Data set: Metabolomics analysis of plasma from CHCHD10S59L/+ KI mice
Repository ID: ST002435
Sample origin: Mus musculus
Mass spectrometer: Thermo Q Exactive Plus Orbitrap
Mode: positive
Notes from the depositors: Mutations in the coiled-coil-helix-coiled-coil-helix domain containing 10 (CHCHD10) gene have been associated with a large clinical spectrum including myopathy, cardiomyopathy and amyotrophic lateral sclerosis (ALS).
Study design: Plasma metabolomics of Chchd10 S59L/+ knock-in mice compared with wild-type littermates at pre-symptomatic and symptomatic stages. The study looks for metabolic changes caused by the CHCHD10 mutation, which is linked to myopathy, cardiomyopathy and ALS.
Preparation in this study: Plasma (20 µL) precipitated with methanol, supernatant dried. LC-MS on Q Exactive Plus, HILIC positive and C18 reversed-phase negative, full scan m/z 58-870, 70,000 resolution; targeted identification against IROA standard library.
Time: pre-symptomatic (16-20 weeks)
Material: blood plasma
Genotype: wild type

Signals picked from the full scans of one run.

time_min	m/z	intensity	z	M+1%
0.84	504.835	4.9e5	-	-
0.87	70.066	3.2e5	-	-
0.90	112.076	5.9e5	-	-
0.91	149.024	3.6e5	-	-
0.91	73.029	2.4e5	-	-
0.91	100.076	3.9e5	-	-
0.92	124.087	4.5e5	-	-
0.94	120.102	3.6e5	-	-
0.95	666.083	4.4e5	1	31
0.95	806.242	4.3e5	-	-
0.95	736.164	2.7e5	1	33
0.96	123.100	4.2e5	-	-
0.98	72.082	2.4e5	-	-
1.00	112.076	5.4e5	-	-
1.00	508.829	3.3e5	-	-
1.03	255.066	5.5e5	1	15
1.03	280.049	3.0e5	1	15
1.05	74.061	9.0e5	-	-
1.09	860.737	2.9e5	1	65
1.10	869.726	6.5e5	-	-
1.10	846.759	5.9e5	1	51
1.10	788.643	4.3e5	-	-
1.10	848.773	4.2e5	1	67
1.10	736.613	3.9e5	-	-
1.10	862.753	3.8e5	1	66
1.10	822.684	2.9e5	-	-
1.10	796.668	2.7e5	-	-
1.10	788.607	2.5e5	-	-
1.10	768.580	2.0e6	-	-
1.10	679.568	1.7e6	1	40
1.10	764.643	1.5e6	1	40
1.10	766.657	1.3e6	1	44
1.10	740.549	1.2e6	1	46
1.10	780.637	1.0e6	1	52
1.10	577.521	8.9e5	-	-
1.10	794.616	8.8e5	1	55
1.10	790.658	8.6e5	1	46
1.10	792.674	8.4e5	1	59
1.10	778.621	8.2e5	1	43
1.10	782.652	7.2e5	-	-
1.10	808.668	6.0e5	1	57
1.10	778.658	6.0e5	1	47
1.10	752.607	5.8e5	1	45
1.10	792.637	5.8e5	1	66
1.10	822.647	5.5e5	-	-
1.10	750.627	5.5e5	1	57
1.10	752.642	5.3e5	1	58
1.10	794.653	4.9e5	1	44
1.10	776.643	4.7e5	1	60
1.10	804.638	4.6e5	1	75
1.10	792.600	4.4e5	-	-
1.10	776.606	4.2e5	1	45
1.10	331.043	4.1e5	-	-
1.10	820.669	3.7e5	-	-
1.10	762.596	3.6e5	-	-
1.10	710.599	3.6e5	-	-
1.10	573.490	3.4e5	-	-
1.10	802.659	3.2e5	-	-
1.10	820.740	2.9e5	-	-
1.10	768.636	2.8e5	-	-
1.11	319.228	1.9e6	1	22
1.11	279.196	1.0e6	-	-
1.11	712.590	9.7e5	1	51
1.11	806.653	7.0e5	1	47
1.11	764.606	6.6e5	-	-
1.11	820.632	6.0e5	1	73
1.11	766.621	5.2e5	1	54
1.11	762.629	4.8e5	1	50
1.11	796.630	4.3e5	-	-
1.11	748.611	4.1e5	1	52
1.11	740.609	4.1e5	-	-
1.11	780.601	3.9e5	1	70
1.11	336.312	3.6e5	-	-
1.11	148.120	3.2e5	-	-
1.11	276.205	2.8e5	-	-
1.11	734.598	2.7e5	-	-
1.11	575.505	1.1e6	1	40
1.11	722.595	7.1e5	1	73
1.11	636.558	6.5e5	1	55
1.11	708.579	5.7e5	-	-
1.11	261.186	5.6e5	-	-
1.11	603.536	5.4e5	1	51
1.11	397.384	5.4e5	-	-
1.11	229.196	5.4e5	-	-
1.11	724.611	5.3e5	-	-
1.11	687.574	5.2e5	-	-
1.11	601.521	5.0e5	-	-
1.11	790.622	4.9e5	-	-
1.11	219.211	4.5e5	-	-
1.11	638.575	4.1e5	-	-
1.11	634.542	3.8e5	-	-
1.11	682.615	3.7e5	1	66
1.11	808.631	3.6e5	1	63
1.11	734.573	3.2e5	-	-
1.11	818.617	3.2e5	-	-
1.11	810.612	3.2e5	-	-
1.11	549.489	2.9e5	-	-
1.11	302.220	2.5e5	-	-
1.11	231.139	2.5e5	-	-
1.11	774.627	2.4e5	-	-
1.12	633.511	8.9e5	1	44
1.12	626.538	6.0e5	-	-
1.12	652.554	5.5e5	1	60
1.12	806.617	4.6e5	1	50
1.12	578.524	4.2e5	-	-
1.12	750.591	4.1e5	1	74
1.12	319.285	3.8e5	-	-
1.12	632.498	3.7e5	-	-
1.12	287.274	3.6e5	-	-
1.12	709.545	3.4e5	-	-
1.12	818.653	3.4e5	-	-
1.12	702.215	3.2e5	-	-
1.12	783.656	2.9e5	-	-
1.12	766.586	2.9e5	-	-
1.12	746.596	2.7e5	-	-
1.12	297.234	2.6e5	-	-
1.12	651.539	2.5e5	-	-
1.12	416.269	2.5e5	-	-
1.12	615.370	1.6e6	1	36
1.12	605.479	1.1e6	1	42
1.12	769.583	1.0e6	1	74
1.12	695.563	9.4e5	-	-
1.12	589.484	9.2e5	1	39
1.12	615.501	7.1e5	1	41
1.12	617.516	6.4e5	1	56
1.12	701.553	6.0e5	1	58
1.12	710.557	5.9e5	-	-
1.12	609.510	4.3e5	-	-
1.12	728.585	4.3e5	-	-
1.12	329.176	4.3e5	-	-
1.12	724.575	4.1e5	-	-
1.12	217.196	3.5e5	-	-
1.12	635.524	3.4e5	-	-
1.12	760.586	3.3e5	-	-
1.12	742.554	3.3e5	-	-
1.12	599.505	3.2e5	-	-
1.12	558.490	3.1e5	-	-
1.12	273.258	3.0e5	-	-
1.12	765.610	3.0e5	-	-
1.12	587.469	2.7e5	-	-
1.12	836.628	2.6e5	-	-
1.12	265.217	2.6e5	-	-
1.12	736.589	1.4e6	1	57
1.12	738.601	1.1e6	1	47
1.12	607.495	9.7e5	1	52
1.12	632.396	9.4e5	1	48
1.12	313.274	8.2e5	-	-
1.12	784.575	7.0e5	1	52
1.12	591.500	7.0e5	1	39
1.12	610.542	6.2e5	1	44
1.12	661.558	5.3e5	-	-
1.12	664.517	4.8e5	-	-
1.12	384.371	4.3e5	-	-
1.12	325.202	3.7e5	-	-
1.12	624.522	3.5e5	-	-
1.12	162.136	3.4e5	-	-
1.12	203.144	3.1e5	-	-
1.12	764.570	3.1e5	-	-
1.12	195.102	2.7e5	-	-
1.12	639.342	2.5e5	-	-
1.13	754.599	1.6e6	1	50
1.13	640.517	1.6e6	1	43
1.13	714.606	1.4e6	1	43
1.13	719.563	1.3e6	1	34
1.13	666.533	1.3e6	1	44
1.13	621.312	1.1e6	1	35
1.13	668.548	1.1e6	-	-
1.13	631.495	9.5e5	-	-
1.13	339.290	8.0e5	-	-
1.13	680.482	6.0e5	1	49
1.13	711.558	4.6e5	-	-
1.13	638.501	4.3e5	-	-
1.13	708.544	4.0e5	-	-
1.13	766.557	3.6e5	-	-
1.13	685.557	3.4e5	-	-
1.13	345.171	3.4e5	-	-
1.13	734.546	3.2e5	-	-
1.13	797.635	3.1e5	-	-
1.13	675.537	3.0e5	-	-
1.13	536.167	2.9e5	-	-
1.13	169.101	2.8e5	-	-
1.13	623.490	2.7e5	-	-
1.13	801.555	2.7e5	-	-
1.13	627.541	2.5e5	-	-
1.13	315.196	1.5e6	1	23
1.13	682.366	1.1e6	1	41
1.13	257.227	7.1e5	-	-
1.13	215.180	5.8e5	-	-
1.13	703.568	4.9e5	1	43
1.13	365.321	4.8e5	-	-
1.13	259.243	4.2e5	-	-
1.13	628.197	3.6e5	-	-
1.13	297.186	3.3e5	-	-
1.13	686.560	2.9e5	-	-
1.13	832.668	2.8e5	-	-
1.14	642.533	7.6e5	1	46
1.14	648.392	7.0e5	1	45
1.14	638.339	6.6e5	-	-
1.14	786.590	5.2e5	-	-
1.14	682.527	5.0e5	1	51
1.14	141.070	5.0e5	-	-
1.14	363.181	4.9e5	-	-
1.14	397.348	4.9e5	-	-
1.14	467.374	4.2e5	-	-
1.14	337.274	4.2e5	-	-
1.14	735.556	3.9e5	-	-
1.14	724.538	3.6e5	-	-
1.14	629.479	3.6e5	-	-
1.14	750.564	3.5e5	-	-
1.14	665.462	3.3e5	-	-
1.14	751.555	3.2e5	-	-
1.14	628.552	3.1e5	-	-
1.14	603.463	3.1e5	-	-
1.14	694.491	2.7e5	-	-
1.14	332.195	2.7e5	-	-
1.14	691.532	2.5e5	-	-
1.14	244.215	2.5e5	-	-
1.14	752.583	1.0e6	1	50
1.14	419.317	9.8e5	-	-
1.14	365.197	9.7e5	-	-
1.14	371.102	7.4e5	-	-
1.14	717.548	6.1e5	1	43
1.14	502.411	5.5e5	-	-
1.14	684.542	5.3e5	-	-
1.14	680.512	4.8e5	-	-
1.14	669.551	4.5e5	-	-
1.14	721.577	4.3e5	-	-
1.14	778.594	4.2e5	-	-
1.14	337.025	4.2e5	-	-
1.15	472.335	1.4e6	1	32
1.15	391.285	1.2e6	1	26
1.15	544.365	1.2e6	1	41
1.15	733.542	7.4e5	-	-
1.15	460.295	7.2e5	-	-
1.15	461.400	6.4e5	-	-
1.15	223.064	4.7e5	-	-
1.15	337.238	4.1e5	-	-
1.15	696.508	3.8e5	-	-
1.15	430.289	3.6e5	-	-
1.15	369.229	3.6e5	-	-
1.15	381.192	3.3e5	-	-
1.15	209.118	3.2e5	-	-
1.15	792.577	3.1e5	-	-
1.15	183.102	3.0e5	-	-
1.15	715.531	2.8e5	-	-
1.15	662.561	2.7e5	-	-
1.15	756.609	2.7e5	-	-
1.15	431.180	2.0e6	1	30
1.15	484.307	1.2e6	-	-
1.15	347.186	1.0e6	-	-
1.15	530.314	9.2e5	1	33
1.15	395.244	9.1e5	-	-
1.15	380.338	5.9e5	-	-
1.15	227.128	5.4e5	-	-
1.15	528.428	5.2e5	-	-
1.15	313.181	4.6e5	-	-
1.15	381.353	3.9e5	-	-
1.15	233.118	3.1e5	-	-
1.15	771.598	2.7e5	-	-
1.15	698.522	2.5e5	-	-
1.16	149.024	1.5e6	-	-
1.16	627.501	1.3e6	-	-
1.16	463.379	9.5e5	-	-
1.16	513.287	7.2e5	-	-
1.16	233.154	3.8e5	-	-
1.16	229.144	3.6e5	-	-
1.16	172.116	3.0e5	-	-
1.16	185.097	2.6e5	-	-
1.16	574.449	4.5e5	-	-
1.16	387.327	4.3e5	-	-
1.16	749.538	3.2e5	-	-
1.17	165.091	1.2e6	-	-
1.17	187.097	1.2e6	-	-
1.17	446.373	1.1e6	-	-
1.17	424.365	1.0e6	-	-
1.17	128.062	8.1e5	-	-
1.17	500.302	6.2e5	-	-
1.17	308.223	5.4e5	-	-
1.17	364.204	4.7e5	-	-
1.17	207.123	4.4e5	-	-
1.17	325.217	3.9e5	-	-
1.17	493.390	3.6e5	-	-
1.17	104.063	1.6e6	-	-
1.17	399.327	1.3e6	-	-
1.17	85.065	8.1e5	-	-
1.17	543.345	7.7e5	-	-
1.17	323.259	7.4e5	-	-
1.17	301.181	7.3e5	-	-
1.17	355.202	7.3e5	-	-
1.17	233.227	6.7e5	-	-
1.17	85.029	6.6e5	-	-
1.17	229.123	5.7e5	-	-
1.17	307.264	5.6e5	-	-
1.17	488.328	5.1e5	-	-
1.17	485.016	5.1e5	-	-
1.17	281.191	4.4e5	-	-
1.17	298.202	4.2e5	-	-
1.17	201.128	3.7e5	-	-
1.18	103.055	1.4e6	-	-
1.18	217.123	1.4e6	-	-
1.18	326.233	1.2e6	1	35
1.18	251.238	8.1e5	-	-
1.18	628.505	6.2e5	-	-
1.18	343.228	4.5e5	-	-
1.18	381.316	4.2e5	-	-
1.18	286.166	4.2e5	-	-
1.18	452.396	4.0e5	-	-
1.18	325.275	3.8e5	-	-
1.18	143.107	3.2e5	-	-
1.18	169.086	1.8e6	-	-
1.18	256.155	1.7e6	-	-
1.18	115.055	1.6e6	-	-
1.18	333.171	1.6e6	-	-
1.18	307.227	1.5e6	-	-
1.18	478.463	1.5e6	1	32
1.18	484.279	1.4e6	-	-
1.18	235.133	1.4e6	-	-
1.18	238.144	1.4e6	-	-
1.18	321.243	1.0e6	-	-
1.18	221.118	9.5e5	-	-
1.18	247.133	8.2e5	-	-
1.18	485.574	7.3e5	-	-
1.18	199.112	7.1e5	-	-
1.18	263.201	6.5e5	-	-
1.18	395.223	6.3e5	-	-
1.18	321.207	5.9e5	-	-
1.18	305.248	5.8e5	-	-
1.18	464.448	5.7e5	-	-
1.18	502.616	4.4e5	-	-
1.18	396.422	4.1e5	-	-
1.19	368.390	1.9e6	-	-
1.19	340.264	1.7e6	-	-
1.19	325.238	1.5e6	-	-
1.19	269.212	1.5e6	-	-
1.19	303.233	1.4e6	-	-
1.19	301.217	1.4e6	-	-
1.19	638.518	1.3e6	1	61
1.19	235.170	1.2e6	-	-
1.19	129.091	1.1e6	-	-
1.19	129.070	1.1e6	-	-
1.19	236.201	9.7e5	-	-
1.19	624.501	7.9e5	-	-
1.19	116.053	7.5e5	-	-
1.19	265.217	7.5e5	-	-
1.19	259.206	7.5e5	-	-
1.19	143.086	7.3e5	-	-
1.19	99.045	6.0e5	-	-
1.19	97.029	5.9e5	-	-
1.19	180.147	5.9e5	-	-
1.19	69.034	5.7e5	-	-
1.19	400.331	5.7e5	-	-
1.19	205.159	5.6e5	-	-
1.19	303.290	4.7e5	-	-
1.19	516.296	1.3e6	-	-
1.19	69.070	1.2e6	-	-
1.19	441.373	1.1e6	1	46
1.19	519.316	1.1e6	-	-
1.19	213.149	8.7e5	-	-
1.19	379.249	7.1e5	-	-
1.19	450.432	6.8e5	-	-
1.19	548.541	6.4e5	-	-
1.19	435.396	6.3e5	-	-
1.19	344.244	6.0e5	-	-
1.19	241.196	5.9e5	-	-
1.19	161.096	4.7e5	-	-
1.20	421.318	2.0e6	-	-
1.20	251.201	1.8e6	-	-
1.20	328.249	1.7e6	-	-
1.20	431.383	1.4e6	-	-
1.20	413.245	1.4e6	-	-
1.20	354.374	1.4e6	-	-
1.20	361.332	1.3e6	-	-
1.20	219.175	1.3e6	-	-
1.20	341.212	8.6e5	-	-
1.20	273.185	7.3e5	-	-
1.20	61.041	6.6e5	-	-
1.20	385.242	4.4e5	-	-
1.20	392.244	9.3e5	-	-
1.20	111.045	8.3e5	-	-
1.20	203.107	8.1e5	-	-
1.20	242.212	7.7e5	-	-
1.20	187.112	7.4e5	-	-
1.20	201.164	6.7e5	-	-
1.20	286.238	5.7e5	-	-
1.20	341.268	5.0e5	-	-
1.20	443.353	4.9e5	-	-
1.20	180.175	1.9e6	-	-
1.20	298.311	1.6e6	-	-
1.20	227.212	1.4e6	-	-
1.20	454.390	1.4e6	-	-
1.20	347.316	1.2e6	-	-
1.20	396.348	9.5e5	-	-
1.20	240.160	9.3e5	-	-
1.20	326.343	8.8e5	-	-
1.20	386.351	8.7e5	-	-
1.20	250.144	8.6e5	-	-
1.20	425.383	8.4e5	-	-
1.20	86.061	8.2e5	-	-
1.20	240.196	7.7e5	-	-
1.20	616.496	7.4e5	-	-
